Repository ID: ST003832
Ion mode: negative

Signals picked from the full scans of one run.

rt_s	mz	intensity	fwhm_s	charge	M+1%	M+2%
363	373.064	2.5e5	37	-	-	-
363	118.015	2.3e5	33	-	-	-
363	129.024	2.0e5	9	-	-	-
363	129.058	1.6e5	28	-	-	-
363	129.015	1.6e5	10	-	-	-
363	217.017	1.4e5	48	-	-	-
363	116.983	1.3e5	30	-	-	-
363	228.000	8.2e4	27	-	-	-
363	188.021	6.4e4	9	-	-	-
363	273.073	6.0e4	91	-	-	-
363	539.053	5.8e4	10	-	-	-
363	292.032	5.8e4	12	-	-	-
363	292.068	4.9e4	15	-	-	-
363	453.106	4.3e4	4	-	-	-
363	432.073	4.1e4	19	-	-	-
363	403.034	3.9e4	10	-	-	-
364	364.042	3.5e5	67	-	-	-
364	228.994	3.5e5	26	-	-	-
364	373.023	3.3e5	44	-	-	-
364	402.062	2.4e5	28	1	25	-
364	289.038	1.5e5	27	-	-	-
364	407.029	1.0e5	38	-	-	-
364	555.067	4.6e4	21	-	-	-
364	201.089	4.5e5	19	-	-	-
364	408.048	3.6e5	30	-	-	-
364	380.053	1.9e5	41	-	-	-
364	427.055	1.5e5	33	-	-	-
364	599.021	1.3e5	4	-	-	-
364	176.029	9.8e4	34	-	-	-
364	162.041	9.3e4	31	-	-	-
364	226.013	7.7e4	7	-	-	-
364	305.052	6.9e4	31	-	-	-
364	425.004	6.9e4	12	-	-	-
364	172.958	6.1e4	6	-	-	-
364	163.080	6.1e4	16	-	-	-
364	294.984	4.7e4	6	-	-	-
364	426.057	4.7e4	36	-	-	-
364	231.052	4.6e4	18	-	-	-
364	406.033	4.5e4	30	-	-	-
364	238.979	3.9e4	15	-	-	-
